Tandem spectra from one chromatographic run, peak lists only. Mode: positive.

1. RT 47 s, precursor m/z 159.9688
Peak	m/z	I(rel)
1	88.951	37
2	97.967	32
3	113.961	45
4	132.973	35
5	136.952	43
6	137.990	40
7	141.955	50
8	141.976	30
9	159.967	100

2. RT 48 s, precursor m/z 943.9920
Peak	m/z	I(rel)
1	279.029	20
2	388.777	11
3	399.070	28
4	438.204	25
5	592.610	27
6	734.843	7
7	735.430	19
8	780.217	19
9	785.529	20
10	796.667	28
11	809.958	19
12	811.866	44
13	853.387	31
14	853.956	24
15	877.716	8
16	897.925	15
17	898.152	22
18	898.658	21
19	904.968	25
20	917.673	21
21	928.823	12
22	943.985	100

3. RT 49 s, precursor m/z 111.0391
Peak	m/z	I(rel)
1	79.015	19
2	87.004	100
3	88.022	29
4	88.045	11
5	96.009	31
6	96.997	23
7	99.015	22
8	99.030	10
9	104.897	8
10	107.071	6

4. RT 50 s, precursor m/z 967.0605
Peak	m/z	I(rel)
1	523.967	15
2	549.237	39
3	559.783	15
4	566.406	21
5	574.011	13
6	598.840	24
7	690.560	21
8	695.778	16
9	721.266	21
10	729.968	9
11	781.983	11
12	789.975	8
13	829.925	11
14	852.857	16
15	874.026	15
16	921.614	21
17	922.007	100
18	923.013	24
19	923.251	10
20	924.015	11
21	925.813	15
22	927.060	13

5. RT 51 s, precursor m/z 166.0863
Peak	m/z	I(rel)
1	84.958	35
2	88.950	26
3	103.054	37
4	120.080	65
5	125.089	34
6	125.982	31
7	131.059	35
8	141.947	34
9	146.048	29
10	147.971	41
11	149.008	33
12	149.058	68
13	166.088	100

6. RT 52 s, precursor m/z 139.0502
Peak	m/z	I(rel)
1	84.961	31
2	102.967	35
3	116.970	36
4	119.080	19
5	121.040	29
6	121.060	29
7	121.969	21
8	139.052	100

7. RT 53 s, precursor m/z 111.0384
Peak	m/z	I(rel)
1	79.017	61
2	85.963	8
3	87.004	76
4	99.009	67
5	100.034	67
6	106.128	5
7	106.849	33
8	109.040	100

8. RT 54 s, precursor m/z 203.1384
Peak	m/z	I(rel)
1	86.096	38
2	102.050	32
3	103.951	43
4	116.950	47
5	123.949	43
6	132.099	79
7	133.104	57
8	141.094	43
9	166.120	40
10	168.068	30
11	168.104	11
12	177.972	32
13	185.085	53
14	187.135	43
15	203.141	100

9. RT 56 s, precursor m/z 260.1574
Peak	m/z	I(rel)
1	87.947	58
2	102.056	45
3	116.036	28
4	132.097	50
5	147.107	18
6	159.078	27
7	162.038	47
8	191.138	30
9	209.129	11
10	219.020	37
11	237.095	49
12	242.847	46
13	243.139	100
14	244.125	36
15	245.080	35
16	245.133	46

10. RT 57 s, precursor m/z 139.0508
Peak	m/z	I(rel)
1	84.961	98
2	95.063	54
3	102.970	79
4	120.979	67
5	121.040	100
6	135.155	5
7	139.052	96

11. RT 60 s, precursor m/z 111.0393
Peak	m/z	I(rel)
1	88.025	83
2	96.007	100
3	97.027	73
4	99.026	16

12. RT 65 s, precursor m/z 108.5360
Peak	m/z	I(rel)
1	86.005	100
2	90.947	89
3	96.001	92
4	96.093	23
5	98.014	99

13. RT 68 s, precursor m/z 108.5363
Peak	m/z	I(rel)
1	78.001	23
2	87.006	31
3	97.515	19
4	97.931	15
5	98.511	100
6	98.540	5

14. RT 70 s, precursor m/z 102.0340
Peak	m/z	I(rel)
1	79.017	40
2	87.973	39
3	88.024	100
4	88.092	21
5	97.029	42

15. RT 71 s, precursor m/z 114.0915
Peak	m/z	I(rel)
1	101.416	24
2	114.093	100

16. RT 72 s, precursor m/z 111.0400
Peak	m/z	I(rel)
1	82.023	67
2	82.035	21
3	87.004	45
4	96.011	67
5	98.006	61
6	99.011	100
7	99.092	16
8	102.030	36
9	108.019	47

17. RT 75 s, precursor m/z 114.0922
Peak	m/z	I(rel)
1	95.902	7
2	114.089	100

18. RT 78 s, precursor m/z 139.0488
Peak	m/z	I(rel)
1	79.019	71
2	84.960	57
3	93.046	55
4	93.067	61
5	102.974	62
6	116.970	57
7	120.983	45
8	121.040	66
9	139.047	100

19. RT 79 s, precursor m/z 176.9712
Peak	m/z	I(rel)
1	90.945	72
2	91.951	68
3	96.023	7
4	106.996	77
5	113.964	58
6	114.947	79
7	141.958	63
8	146.962	52
9	154.993	56
10	157.984	63
11	158.980	70
12	159.966	100
13	160.110	7
14	176.968	58

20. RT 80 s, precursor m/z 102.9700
Peak	m/z	I(rel)
1	79.015	48
2	88.026	90
3	95.005	31
4	97.029	100

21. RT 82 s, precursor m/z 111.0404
Peak	m/z	I(rel)
1	87.007	53
2	88.008	46
3	88.025	95
4	96.008	35
5	97.031	100
6	98.852	6
7	99.013	66

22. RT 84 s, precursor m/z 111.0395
Peak	m/z	I(rel)
1	80.097	59
2	97.031	98
3	99.012	100
4	100.016	95
5	102.038	64
6	108.017	92

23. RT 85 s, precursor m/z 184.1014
Peak	m/z	I(rel)
1	89.941	23
2	97.970	62
3	108.961	49
4	109.088	7
5	109.104	40
6	113.960	19
7	119.084	34
8	123.047	25
9	125.111	40
10	131.979	94
11	134.060	22
12	141.964	31
13	142.968	34
14	148.980	31
15	150.951	34
16	155.117	31
17	156.076	31
18	159.967	100
19	160.964	41
20	160.990	15
21	167.002	33
22	184.102	28

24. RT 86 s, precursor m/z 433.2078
Peak	m/z	I(rel)
1	110.068	56
2	110.943	5
3	130.062	43
4	146.058	42
5	187.966	30
6	188.070	100
7	198.782	27
8	205.096	50
9	210.168	49
10	228.085	57
11	249.061	43
12	257.026	46
13	262.025	44
14	345.070	35
15	347.189	29
16	371.155	5
17	381.039	49
18	390.044	33
19	393.049	31
20	403.910	38

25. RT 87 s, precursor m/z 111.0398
Peak	m/z	I(rel)
1	79.017	36
2	87.004	100
3	88.024	100
4	91.031	36
5	96.011	43
6	97.027	34
7	99.013	47
8	99.066	13
9	108.021	49
10	109.038	34

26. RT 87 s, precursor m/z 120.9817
Peak	m/z	I(rel)
1	79.019	63
2	84.959	100
3	88.023	59
4	102.972	40

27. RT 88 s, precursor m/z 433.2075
Peak	m/z	I(rel)
1	118.064	36
2	120.088	37
3	147.061	43
4	188.064	33
5	189.074	54
6	190.075	44
7	205.094	100
8	206.098	41
9	207.141	30
10	214.921	54
11	227.089	35
12	239.907	46
13	250.091	41
14	250.890	46
15	273.974	28
16	307.915	52
17	317.200	42
18	354.019	34
19	365.185	35
20	392.876	37
21	417.153	31

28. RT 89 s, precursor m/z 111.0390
Peak	m/z	I(rel)
1	79.019	96
2	87.003	100
3	91.025	75
4	97.027	91
5	99.013	74

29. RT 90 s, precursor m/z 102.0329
Peak	m/z	I(rel)
1	97.029	100
2	100.086	38

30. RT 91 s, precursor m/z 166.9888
Peak	m/z	I(rel)
1	84.961	39
2	120.077	39
3	126.974	57
4	130.843	31
5	131.928	22
6	137.982	39
7	138.001	55
8	144.957	26
9	149.057	55
10	149.983	22
11	151.097	100
12	156.952	46
13	166.987	39

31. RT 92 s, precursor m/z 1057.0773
Peak	m/z	I(rel)
1	100.859	43
2	114.099	85
3	132.033	52
4	132.111	100
5	133.120	31
6	183.108	34
7	235.097	34
8	362.038	42
9	411.911	32
10	455.529	37
11	504.908	43
12	625.993	38
13	653.592	46
14	712.956	30
15	718.993	39
16	854.872	42
17	894.805	34
18	901.096	29
19	915.799	36
20	943.993	77
21	945.013	52
22	948.824	29

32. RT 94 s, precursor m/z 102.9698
Peak	m/z	I(rel)
1	88.023	100
2	88.518	7
3	90.528	39
4	99.533	35

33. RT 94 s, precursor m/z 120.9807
Peak	m/z	I(rel)
1	84.963	100
2	91.025	57
3	102.970	71

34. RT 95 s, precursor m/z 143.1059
Peak	m/z	I(rel)
1	83.086	25
2	84.957	35
3	97.032	46
4	102.976	25
5	106.964	44
6	107.087	72
7	108.044	23
8	120.983	27
9	125.094	40
10	125.113	39
11	125.986	31
12	126.096	37
13	127.075	35
14	143.105	100

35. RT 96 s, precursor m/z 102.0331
Peak	m/z	I(rel)
1	77.270	10
2	79.029	75
3	79.521	43
4	82.023	56
5	88.025	100
6	90.524	61
7	99.529	48

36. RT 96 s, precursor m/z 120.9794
Peak	m/z	I(rel)
1	79.019	83
2	84.961	100
3	88.025	77
4	104.013	74
5	108.851	9
6	120.983	49

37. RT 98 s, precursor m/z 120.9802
Peak	m/z	I(rel)
1	79.020	42
2	84.961	37
3	88.024	100

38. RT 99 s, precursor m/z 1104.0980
Peak	m/z	I(rel)
1	132.987	44
2	168.073	24
3	178.885	35
4	181.080	22
5	183.098	100
6	219.085	31
7	267.131	24
8	561.115	26
9	570.036	26
10	658.965	21
11	767.442	30
12	772.020	30
13	786.191	27
14	790.008	21
15	798.603	28
16	859.156	21
17	908.937	33
18	941.991	32
19	943.993	22
20	997.006	24
21	1078.257	22
22	1101.700	24

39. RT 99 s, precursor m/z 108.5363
Peak	m/z	I(rel)
1	89.504	14
2	95.013	26
3	97.513	65
4	98.512	100

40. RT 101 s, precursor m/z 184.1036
Peak	m/z	I(rel)
1	84.958	11
2	90.945	23
3	95.047	19
4	103.851	23
5	113.960	23
6	123.045	16
7	131.975	37
8	140.985	25
9	141.955	25
10	144.000	27
11	157.810	19
12	159.969	100
13	160.838	7
14	160.972	12
15	161.978	19
16	162.003	13
17	165.091	22
18	166.987	20
19	177.977	19
20	178.003	23
21	181.099	24
22	184.102	19

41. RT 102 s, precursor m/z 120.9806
Peak	m/z	I(rel)
1	84.963	100
2	88.017	52
3	92.067	17
4	97.029	43
5	102.971	86
6	111.025	45

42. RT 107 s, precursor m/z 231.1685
Peak	m/z	I(rel)
1	98.097	40
2	122.030	31
3	126.089	4
4	132.101	28
5	143.994	37
6	153.091	34
7	177.214	15
8	178.981	28
9	185.166	24
10	186.168	11
11	187.021	30
12	214.859	64
13	231.171	100

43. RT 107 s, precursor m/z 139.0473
Peak	m/z	I(rel)
1	84.960	50
2	93.067	55
3	97.064	42
4	97.963	52
5	102.972	100
6	116.971	51
7	120.983	68
8	124.966	53
9	135.053	60

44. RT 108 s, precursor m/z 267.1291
Peak	m/z	I(rel)
1	130.053	22
2	139.972	35
3	145.146	5
4	189.895	31
5	217.045	36
6	232.114	7
7	248.926	31
8	251.000	43
9	251.205	34
10	252.034	60
11	254.962	5
12	260.903	43
13	267.131	100

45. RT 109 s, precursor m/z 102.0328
Peak	m/z	I(rel)
1	79.019	27
2	88.023	100
3	97.027	23
4	99.530	26

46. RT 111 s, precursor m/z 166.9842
Peak	m/z	I(rel)
1	84.960	9
2	107.093	27
3	120.979	11
4	123.054	40
5	148.969	17
6	149.081	21
7	151.092	100

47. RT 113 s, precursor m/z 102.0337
Peak	m/z	I(rel)
1	79.468	15
2	80.833	16
3	88.021	44
4	91.848	13
5	97.027	64
6	99.531	100

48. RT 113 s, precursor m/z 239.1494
Peak	m/z	I(rel)
1	96.993	9
2	105.034	85
3	106.038	94
4	134.087	28
5	136.118	66
6	177.113	66
7	205.046	100

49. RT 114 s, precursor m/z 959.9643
Peak	m/z	I(rel)
1	193.083	31
2	203.090	44
3	219.105	21
4	321.103	23
5	363.216	22
6	569.400	31
7	583.364	24
8	605.116	23
9	626.978	19
10	640.988	33
11	648.069	43
12	659.474	34
13	664.871	30
14	701.989	19
15	758.847	19
16	781.921	22
17	791.070	31
18	795.039	21
19	868.111	32
20	934.768	20
21	957.965	26
22	959.961	100

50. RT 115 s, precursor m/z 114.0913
Peak	m/z	I(rel)
1	84.985	10
2	114.090	100

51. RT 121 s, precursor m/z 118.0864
Peak	m/z	I(rel)
1	116.970	27
2	117.963	23
3	118.087	100

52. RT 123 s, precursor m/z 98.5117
Peak	m/z	I(rel)
1	79.017	88
2	80.994	81
3	81.071	100

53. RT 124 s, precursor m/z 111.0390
Peak	m/z	I(rel)
1	74.974	27
2	79.873	34
3	80.091	11
4	87.000	30
5	88.021	29
6	96.011	29
7	97.029	36
8	98.006	39
9	98.028	24
10	98.902	16
11	99.013	100
12	99.070	12
13	100.026	34
14	105.017	46
15	111.038	47

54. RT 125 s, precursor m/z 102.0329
Peak	m/z	I(rel)
1	88.023	36
2	88.114	13
3	97.030	100

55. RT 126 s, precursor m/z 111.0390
Peak	m/z	I(rel)
1	77.995	37
2	87.000	40
3	88.023	46
4	96.010	56
5	99.013	100
6	108.013	23

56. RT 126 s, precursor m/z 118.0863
Peak	m/z	I(rel)
1	98.955	15
2	118.087	100

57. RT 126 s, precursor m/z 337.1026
Peak	m/z	I(rel)
1	125.091	26
2	149.142	27
3	165.160	32
4	173.094	35
5	187.105	23
6	214.074	27
7	221.096	23
8	231.061	35
9	246.061	22
10	279.115	28
11	287.126	23
12	289.996	33
13	294.185	38
14	295.195	28
15	298.013	25
16	314.117	43
17	319.124	33
18	320.199	39
19	327.170	25
20	335.135	36
21	335.193	27
22	337.099	100

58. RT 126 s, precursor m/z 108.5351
Peak	m/z	I(rel)
1	86.005	68
2	87.003	99
3	90.945	47
4	98.018	100

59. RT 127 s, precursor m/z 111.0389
Peak	m/z	I(rel)
1	79.017	51
2	87.005	100
3	88.023	53
4	91.029	49
5	96.011	37
6	99.012	51
7	108.019	51

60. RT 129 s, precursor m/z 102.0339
Peak	m/z	I(rel)
1	79.017	42
2	88.024	100
3	91.002	28
4	96.962	37
5	97.021	25

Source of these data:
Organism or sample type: Homo sapiens
Mass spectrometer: maXis
This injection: clinical group: healthy; method: C18 positive ESI, maXis Q-TOF; treatment: personal products resumed; material: skin swab, Arm; time: week 9
Study: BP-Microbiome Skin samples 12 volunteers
